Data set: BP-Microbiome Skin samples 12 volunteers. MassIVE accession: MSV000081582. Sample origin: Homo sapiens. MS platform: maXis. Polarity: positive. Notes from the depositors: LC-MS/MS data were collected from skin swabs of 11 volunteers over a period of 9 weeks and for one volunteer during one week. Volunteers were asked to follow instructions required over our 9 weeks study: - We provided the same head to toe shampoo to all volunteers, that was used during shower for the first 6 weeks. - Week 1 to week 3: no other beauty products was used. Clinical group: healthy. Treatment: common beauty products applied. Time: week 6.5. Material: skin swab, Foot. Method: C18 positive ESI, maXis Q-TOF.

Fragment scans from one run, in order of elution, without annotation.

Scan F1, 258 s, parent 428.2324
m/e, Height %
121.101, 76
125.098, 91
151.118, 75
165.095, 76
209.157, 82
212.102, 82
256.166, 70
269.103, 86
287.166, 69
428.231, 100

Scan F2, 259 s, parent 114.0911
m/e, Height %
94.044, 30
114.091, 100

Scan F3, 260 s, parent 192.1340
m/e, Height %
90.903, 20
103.040, 17
119.049, 21
120.047, 21
129.037, 17
133.084, 23
173.111, 17
175.044, 14
175.097, 22
192.138, 100

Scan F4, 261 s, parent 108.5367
m/e, Height %
90.522, 24
97.512, 28
98.512, 100
100.517, 23
106.668, 6

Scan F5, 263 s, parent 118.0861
m/e, Height %
79.121, 2
102.384, 7
115.241, 15
118.088, 100

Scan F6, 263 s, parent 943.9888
m/e, Height %
175.078, 22
240.073, 20
384.116, 21
397.089, 25
457.116, 21
471.129, 22
569.325, 22
857.350, 25
876.313, 25
943.993, 100

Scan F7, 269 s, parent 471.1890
m/e, Height %
125.102, 68
167.101, 77
221.158, 67
227.133, 100
251.202, 77
297.194, 70
301.101, 77
400.257, 74
407.243, 76
443.240, 70

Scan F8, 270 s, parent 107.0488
m/e, Height %
107.048, 100
107.103, 7

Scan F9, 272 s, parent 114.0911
m/e, Height %
101.526, 18
114.092, 100

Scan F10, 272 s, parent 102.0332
m/e, Height %
79.020, 61
88.023, 100
88.036, 47

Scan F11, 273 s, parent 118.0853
m/e, Height %
100.024, 12
118.087, 100

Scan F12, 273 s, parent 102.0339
m/e, Height %
79.014, 18
88.024, 100
100.028, 34

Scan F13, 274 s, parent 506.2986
m/e, Height %
163.106, 62
165.049, 54
222.152, 54
227.126, 100
233.074, 60
373.219, 92
393.228, 54
433.492, 54
471.256, 56
473.237, 56

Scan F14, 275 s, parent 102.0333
m/e, Height %
79.014, 27
88.023, 100
97.025, 56

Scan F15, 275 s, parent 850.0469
m/e, Height %
177.062, 77
203.081, 52
216.965, 65
244.125, 56
299.932, 61
371.156, 64
499.109, 55
675.972, 100
808.003, 78
850.052, 68

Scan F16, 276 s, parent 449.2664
m/e, Height %
125.058, 49
164.118, 55
185.111, 47
188.870, 49
211.148, 61
245.136, 46
285.891, 45
389.182, 44
415.241, 44
449.263, 100

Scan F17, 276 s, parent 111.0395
m/e, Height %
87.005, 49
88.022, 51
97.028, 59
99.012, 100
111.039, 55

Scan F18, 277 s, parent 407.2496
m/e, Height %
83.082, 32
109.061, 27
131.053, 30
139.048, 27
181.089, 26
217.117, 29
220.139, 29
341.271, 40
390.234, 26
407.251, 100

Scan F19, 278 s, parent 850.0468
m/e, Height %
141.090, 32
173.991, 33
177.125, 28
181.057, 30
529.967, 28
539.284, 27
574.764, 38
660.968, 32
808.000, 100
808.986, 27

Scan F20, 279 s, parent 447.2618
m/e, Height %
172.100, 45
181.063, 43
217.070, 44
245.136, 100
259.156, 48
269.094, 50
321.400, 45
393.250, 51
411.239, 59
445.214, 49

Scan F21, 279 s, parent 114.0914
m/e, Height %
77.905, 14
114.091, 100

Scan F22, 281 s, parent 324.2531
m/e, Height %
111.044, 23
135.110, 16
149.065, 31
194.940, 18
221.004, 19
231.139, 16
286.150, 18
289.232, 19
307.087, 19
324.258, 100

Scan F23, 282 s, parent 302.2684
m/e, Height %
113.058, 62
136.117, 31
183.174, 34
200.204, 47
222.117, 35
264.244, 32
266.245, 100
267.248, 28
284.261, 64
302.265, 67

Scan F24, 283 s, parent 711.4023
m/e, Height %
160.079, 56
229.167, 53
339.122, 56
351.102, 66
459.257, 54
554.121, 54
592.015, 54
612.928, 59
625.179, 53
711.404, 100

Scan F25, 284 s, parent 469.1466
m/e, Height %
133.100, 20
143.099, 20
165.105, 21
209.117, 30
265.182, 25
276.944, 31
323.009, 20
337.101, 22
347.120, 22
469.152, 100

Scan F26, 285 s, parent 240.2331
m/e, Height %
81.071, 28
85.065, 47
104.070, 32
109.104, 28
113.066, 36
163.076, 42
177.119, 28
211.079, 30
217.120, 36
240.231, 100

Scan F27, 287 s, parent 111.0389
m/e, Height %
74.977, 45
79.015, 100
88.023, 43
96.013, 35
99.012, 62
100.032, 61

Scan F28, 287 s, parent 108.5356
m/e, Height %
87.005, 32
89.506, 36
96.510, 35
97.514, 36
98.513, 100
98.554, 9
98.586, 8
98.945, 9
105.011, 28

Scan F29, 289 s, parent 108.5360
m/e, Height %
87.005, 40
98.012, 46
98.512, 100

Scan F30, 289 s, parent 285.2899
m/e, Height %
123.085, 8
170.098, 7
197.217, 7
234.001, 8
240.233, 67
241.239, 8
242.238, 12
270.220, 6
277.162, 10
285.293, 100

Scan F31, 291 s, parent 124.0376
m/e, Height %
86.990, 70
91.024, 100

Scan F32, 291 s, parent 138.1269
m/e, Height %
79.018, 46
84.961, 100
102.974, 61
120.979, 45
123.078, 21
138.125, 80

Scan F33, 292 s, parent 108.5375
m/e, Height %
87.003, 41
96.011, 30
98.512, 100
105.011, 31

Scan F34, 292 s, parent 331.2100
m/e, Height %
81.067, 19
144.117, 27
149.059, 100
150.062, 21
163.116, 21
251.208, 26
265.979, 18
268.080, 27
298.257, 32
303.121, 19

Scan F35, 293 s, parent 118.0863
m/e, Height %
100.119, 30
118.086, 100

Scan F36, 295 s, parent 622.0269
m/e, Height %
101.058, 45
183.099, 44
247.182, 39
274.936, 41
387.240, 43
561.233, 39
587.367, 50
619.382, 53
620.367, 63
622.028, 100

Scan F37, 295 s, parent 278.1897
m/e, Height %
149.021, 30
177.128, 32
179.081, 42
218.120, 36
241.199, 41
261.067, 40
262.209, 59
266.131, 62
267.063, 8
278.194, 100

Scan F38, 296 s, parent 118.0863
m/e, Height %
100.956, 30
118.085, 100

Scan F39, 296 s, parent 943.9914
m/e, Height %
157.082, 27
167.070, 27
209.077, 36
233.080, 24
275.108, 26
323.163, 26
378.128, 26
627.109, 27
647.190, 27
943.980, 100

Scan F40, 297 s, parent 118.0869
m/e, Height %
96.013, 22
118.087, 100

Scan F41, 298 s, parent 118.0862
m/e, Height %
84.049, 15
118.087, 100

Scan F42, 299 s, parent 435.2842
m/e, Height %
123.120, 14
125.096, 13
139.051, 40
153.089, 17
225.104, 12
236.095, 13
267.050, 14
278.173, 12
433.253, 13
435.285, 100

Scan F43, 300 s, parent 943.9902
m/e, Height %
219.140, 26
233.117, 19
497.015, 18
533.148, 22
689.842, 20
699.340, 19
750.523, 19
797.394, 21
808.361, 19
943.988, 100

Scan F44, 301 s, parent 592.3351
m/e, Height %
171.103, 63
189.111, 62
211.085, 54
227.131, 100
383.200, 62
392.051, 48
415.231, 62
439.262, 79
521.253, 46
539.278, 50

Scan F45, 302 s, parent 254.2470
m/e, Height %
109.104, 28
131.066, 36
163.081, 53
229.986, 28
235.170, 41
254.250, 100

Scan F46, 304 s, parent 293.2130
m/e, Height %
105.068, 83
117.099, 100
147.115, 66
159.112, 77
165.118, 90
193.165, 76
203.188, 72
250.931, 69
275.226, 65
277.168, 76

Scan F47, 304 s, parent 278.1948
m/e, Height %
105.068, 32
123.111, 26
159.104, 23
172.019, 26
189.086, 19
216.977, 13
220.936, 16
227.284, 4
233.137, 40
278.193, 100

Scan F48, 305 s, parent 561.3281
m/e, Height %
111.086, 49
125.096, 100
214.116, 68
227.127, 75
245.138, 49
307.212, 44
387.243, 92
525.301, 64
558.251, 43
559.238, 43

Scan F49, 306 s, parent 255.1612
m/e, Height %
131.098, 78
161.094, 87
163.066, 38
163.086, 80
176.153, 70
209.122, 100
222.152, 88
222.262, 23

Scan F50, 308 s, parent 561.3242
m/e, Height %
148.088, 84
158.075, 71
192.111, 92
250.912, 86
263.152, 84
281.061, 100
320.150, 78
357.222, 100
410.233, 77
411.200, 74

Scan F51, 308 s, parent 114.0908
m/e, Height %
96.079, 25
114.089, 100

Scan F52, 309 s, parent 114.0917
m/e, Height %
113.144, 7
114.092, 100

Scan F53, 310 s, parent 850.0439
m/e, Height %
161.069, 38
233.077, 50
260.088, 42
546.152, 38
563.987, 39
675.960, 41
798.471, 43
808.000, 100
809.039, 38
850.044, 41

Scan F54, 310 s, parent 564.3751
m/e, Height %
108.095, 38
217.150, 30
227.130, 30
277.235, 32
359.228, 31
387.244, 100
454.116, 32
455.307, 32
529.335, 56
547.340, 64

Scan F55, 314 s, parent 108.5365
m/e, Height %
74.975, 64
96.011, 50
97.028, 50
98.512, 100
98.528, 19

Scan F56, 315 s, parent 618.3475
m/e, Height %
189.111, 71
227.126, 100
307.222, 46
397.225, 46
398.221, 45
498.008, 44
555.118, 46
583.310, 56
584.324, 85
601.326, 55

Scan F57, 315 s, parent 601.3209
m/e, Height %
233.087, 81
261.106, 71
413.217, 96
443.173, 71
466.206, 100
482.956, 72
523.316, 86
567.315, 73
583.313, 75
598.325, 76

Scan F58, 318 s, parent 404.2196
m/e, Height %
129.024, 55
129.069, 32
135.086, 51
231.127, 30
255.171, 31
269.129, 34
293.208, 42
296.906, 34
327.660, 50
387.200, 100

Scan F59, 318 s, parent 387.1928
m/e, Height %
112.079, 45
129.055, 54
160.089, 58
175.023, 43
225.197, 40
329.202, 40
354.241, 43
368.343, 41
371.240, 49
387.195, 100

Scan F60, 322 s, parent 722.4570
m/e, Height %
146.114, 14
255.175, 13
290.210, 24
291.203, 15
331.149, 16
360.899, 13
394.317, 13
436.739, 13
437.194, 100
438.202, 34

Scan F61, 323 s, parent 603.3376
m/e, Height %
171.102, 45
189.112, 62
199.106, 24
227.133, 40
397.224, 42
415.235, 100
416.240, 30
567.312, 52
568.334, 23
585.331, 66

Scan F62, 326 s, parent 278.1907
m/e, Height %
149.024, 98
165.128, 77
174.036, 100
220.930, 21
221.143, 81
236.046, 58

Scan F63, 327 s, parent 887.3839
m/e, Height %
380.048, 9
395.186, 8
439.222, 8
503.105, 10
683.013, 8
857.808, 8
866.392, 13
867.384, 11
884.080, 8
887.391, 100

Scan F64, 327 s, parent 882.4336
m/e, Height %
129.053, 30
155.069, 33
173.081, 36
193.118, 29
217.111, 78
257.080, 32
321.129, 34
459.290, 29
865.408, 100
882.423, 48

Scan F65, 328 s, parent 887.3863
m/e, Height %
267.056, 11
350.078, 14
463.274, 12
567.163, 12
596.745, 12
796.692, 12
866.416, 12
867.419, 15
883.427, 13
887.388, 100

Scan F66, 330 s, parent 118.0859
m/e, Height %
109.023, 27
118.086, 100

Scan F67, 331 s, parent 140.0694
m/e, Height %
82.027, 59
84.965, 41
96.077, 48
98.957, 49
102.966, 38
120.986, 48
123.078, 37
140.070, 100

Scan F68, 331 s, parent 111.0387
m/e, Height %
79.018, 100
88.021, 73
96.011, 99
97.028, 49
99.006, 40
106.992, 38

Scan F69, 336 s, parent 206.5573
m/e, Height %
105.032, 100
160.989, 25
165.116, 32
181.143, 26
195.049, 29
197.016, 33
197.038, 28
200.992, 27
204.059, 31

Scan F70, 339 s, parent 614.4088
m/e, Height %
135.128, 22
227.134, 22
267.147, 29
282.281, 100
283.282, 39
300.292, 34
337.097, 22
456.313, 24
517.335, 24
576.347, 22

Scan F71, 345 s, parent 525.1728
m/e, Height %
173.093, 20
209.079, 20
265.188, 21
305.104, 17
311.186, 22
392.858, 17
493.246, 18
510.336, 19
517.999, 20
525.166, 100

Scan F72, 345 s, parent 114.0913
m/e, Height %
90.524, 49
114.090, 100

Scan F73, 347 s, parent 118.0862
m/e, Height %
86.942, 27
118.085, 100

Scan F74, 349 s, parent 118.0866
m/e, Height %
75.514, 10
118.087, 100

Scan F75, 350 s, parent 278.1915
m/e, Height %
105.038, 64
141.090, 76
145.087, 51
158.058, 38
176.969, 67
179.184, 100
191.090, 43
192.091, 74
203.075, 58
253.890, 46

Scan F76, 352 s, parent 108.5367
m/e, Height %
87.003, 26
98.515, 100
98.570, 8
98.844, 5
99.511, 32

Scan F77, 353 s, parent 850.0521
m/e, Height %
93.069, 27
120.992, 26
184.079, 31
299.928, 31
391.256, 35
635.982, 26
709.370, 28
726.382, 31
807.997, 100
809.026, 31

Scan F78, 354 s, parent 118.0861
m/e, Height %
100.996, 16
118.087, 100

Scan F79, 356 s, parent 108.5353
m/e, Height %
89.010, 100
90.949, 64
99.072, 80

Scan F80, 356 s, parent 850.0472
m/e, Height %
175.987, 53
285.972, 42
358.926, 41
423.137, 48
533.359, 42
573.349, 40
620.739, 45
808.000, 100
808.072, 45
850.048, 63

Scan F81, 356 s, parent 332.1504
m/e, Height %
121.066, 34
123.116, 35
132.985, 19
149.058, 100
150.069, 28
204.193, 34
218.870, 27
243.135, 17
263.979, 31
278.222, 27

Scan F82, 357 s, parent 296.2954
m/e, Height %
118.095, 100
193.192, 70
195.140, 68
226.951, 64
233.934, 73
234.226, 97
251.047, 97
263.153, 36

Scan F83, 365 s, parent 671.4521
m/e, Height %
109.065, 55
125.036, 67
141.099, 60
175.110, 51
299.161, 50
331.149, 51
497.307, 47
553.349, 48
669.430, 54
671.443, 100

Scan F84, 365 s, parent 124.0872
m/e, Height %
97.097, 66
124.087, 100

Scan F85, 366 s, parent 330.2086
m/e, Height %
148.854, 40
149.061, 100
198.980, 41
212.865, 40
256.125, 40
266.998, 40
295.206, 35
308.879, 42
311.197, 32
313.297, 44

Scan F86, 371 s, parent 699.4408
m/e, Height %
119.089, 22
343.242, 20
359.085, 21
424.901, 19
428.951, 21
511.341, 20
512.607, 19
639.396, 19
697.444, 32
699.443, 100

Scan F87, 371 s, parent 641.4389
m/e, Height %
107.087, 37
137.130, 47
164.157, 44
181.116, 32
203.188, 32
231.178, 40
427.039, 32
623.428, 100
624.432, 39
641.438, 32

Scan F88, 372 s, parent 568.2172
m/e, Height %
103.069, 10
105.035, 13
141.087, 10
149.061, 100
150.064, 11
193.085, 30
206.129, 13
243.145, 11
341.104, 39
342.112, 19

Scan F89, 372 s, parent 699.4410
m/e, Height %
167.105, 22
217.120, 24
227.020, 26
253.146, 22
295.186, 29
481.293, 24
568.813, 23
604.326, 22
697.424, 27
699.443, 100

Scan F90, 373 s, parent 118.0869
m/e, Height %
117.181, 14
118.037, 21
118.087, 100

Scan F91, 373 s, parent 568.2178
m/e, Height %
105.032, 23
149.060, 100
150.063, 38
150.093, 23
152.949, 21
164.118, 22
193.085, 56
237.113, 29
277.159, 21
341.103, 22

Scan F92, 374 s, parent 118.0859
m/e, Height %
117.944, 34
117.970, 34
118.086, 100
118.516, 13

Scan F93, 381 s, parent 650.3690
m/e, Height %
133.084, 39
191.142, 40
322.245, 19
339.158, 100
353.187, 24
423.300, 21
440.849, 21
467.314, 20
613.415, 29
644.089, 21

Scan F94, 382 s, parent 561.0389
m/e, Height %
155.100, 60
171.100, 61
177.108, 84
224.153, 56
247.205, 100
295.691, 57
300.176, 62
327.836, 58
339.210, 61
429.235, 70

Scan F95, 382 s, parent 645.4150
m/e, Height %
120.962, 66
153.949, 51
163.073, 59
188.106, 45
211.105, 52
287.166, 48
317.102, 58
317.180, 100
318.184, 49
355.222, 46

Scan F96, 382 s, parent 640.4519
m/e, Height %
185.138, 50
235.130, 53
251.176, 52
344.215, 53
366.117, 54
371.168, 100
401.267, 55
433.343, 57
469.245, 54
638.440, 64

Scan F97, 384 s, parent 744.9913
m/e, Height %
133.086, 38
140.068, 32
179.134, 37
191.109, 38
247.206, 31
374.153, 33
375.227, 34
415.253, 31
674.710, 33
744.992, 100

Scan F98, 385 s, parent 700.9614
m/e, Height %
94.071, 31
119.086, 35
166.095, 33
265.162, 32
289.213, 34
291.233, 42
691.934, 33
692.449, 38
692.512, 39
700.964, 100

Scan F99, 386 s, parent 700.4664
m/e, Height %
87.044, 39
89.073, 19
131.075, 18
133.087, 24
178.114, 19
247.202, 22
291.238, 55
691.945, 39
691.976, 31
700.463, 100

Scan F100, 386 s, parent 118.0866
m/e, Height %
117.948, 7
117.963, 22
117.998, 7
118.060, 21
118.088, 100

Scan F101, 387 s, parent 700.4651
m/e, Height %
113.058, 54
155.098, 64
201.173, 58
209.126, 57
374.753, 54
662.344, 51
692.470, 57
697.424, 65
698.420, 53
700.470, 100

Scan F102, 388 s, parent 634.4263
m/e, Height %
89.063, 26
133.086, 52
177.114, 50
275.160, 27
289.688, 30
291.236, 51
556.439, 68
625.895, 47
626.922, 40
634.429, 100

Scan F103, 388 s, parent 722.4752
m/e, Height %
91.076, 82
96.079, 92
133.083, 92
191.104, 76
263.095, 72
288.975, 73
291.235, 100
372.166, 92
374.176, 72
528.280, 76

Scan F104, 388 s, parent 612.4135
m/e, Height %
133.086, 36
149.094, 57
166.088, 37
247.201, 39
305.239, 39
330.776, 42
540.833, 37
605.401, 34
606.386, 34
612.411, 100

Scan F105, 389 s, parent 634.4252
m/e, Height %
124.082, 30
133.085, 43
165.085, 29
247.211, 31
269.195, 28
330.729, 29
371.220, 28
465.326, 29
556.439, 100
625.941, 29

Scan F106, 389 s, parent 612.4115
m/e, Height %
89.061, 50
121.069, 51
165.087, 60
189.100, 64
247.203, 53
315.733, 56
353.740, 57
531.382, 66
603.887, 100
604.405, 83

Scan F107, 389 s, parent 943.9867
m/e, Height %
221.131, 40
367.214, 32
386.219, 32
590.386, 31
613.307, 33
659.339, 30
704.380, 30
738.924, 29
810.475, 32
943.988, 100

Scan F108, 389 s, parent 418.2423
m/e, Height %
159.029, 38
169.011, 57
187.024, 75
197.005, 24
215.019, 28
271.081, 100
300.158, 24
327.151, 40
401.220, 41
402.228, 25

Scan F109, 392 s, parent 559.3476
m/e, Height %
107.091, 63
125.096, 85
134.083, 59
227.134, 100
313.251, 64
371.243, 59
396.760, 66
542.350, 66
557.302, 72
557.471, 63

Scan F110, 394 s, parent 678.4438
m/e, Height %
121.066, 48
136.116, 62
171.116, 50
199.139, 58
263.950, 53
291.236, 100
295.168, 63
453.417, 53
566.028, 48
672.925, 59

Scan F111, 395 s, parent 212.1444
m/e, Height %
89.055, 85
135.103, 87
149.075, 95
151.113, 100
152.944, 100
177.017, 84
187.167, 79
195.120, 89

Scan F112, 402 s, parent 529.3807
m/e, Height %
95.086, 56
127.145, 56
133.087, 100
166.088, 58
194.133, 59
222.140, 66
301.269, 58
311.263, 56
521.362, 56
527.444, 59

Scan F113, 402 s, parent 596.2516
m/e, Height %
105.032, 51
106.038, 44
149.060, 95
163.076, 100
164.080, 61
286.120, 39
330.299, 38
553.363, 41
588.919, 37
596.246, 61

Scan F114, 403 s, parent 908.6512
m/e, Height %
177.108, 43
265.192, 30
421.177, 31
449.384, 30
549.335, 27
745.939, 27
749.456, 29
771.383, 33
837.135, 26
908.651, 100

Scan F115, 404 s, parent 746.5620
m/e, Height %
103.042, 21
133.084, 35
184.074, 32
297.228, 19
373.231, 21
381.227, 20
509.425, 23
706.450, 19
738.973, 24
746.562, 100

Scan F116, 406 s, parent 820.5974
m/e, Height %
89.057, 22
117.092, 18
135.105, 17
171.118, 17
173.101, 18
179.107, 20
383.173, 17
445.159, 19
792.271, 18
820.600, 100

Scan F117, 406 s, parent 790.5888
m/e, Height %
102.064, 54
127.148, 71
135.105, 66
161.129, 55
283.178, 67
347.135, 53
455.235, 56
487.242, 53
559.087, 63
790.596, 100

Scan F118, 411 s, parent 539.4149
m/e, Height %
123.116, 41
133.087, 100
177.114, 53
207.103, 42
257.192, 39
301.275, 39
302.280, 40
312.921, 41
399.036, 40
539.422, 75
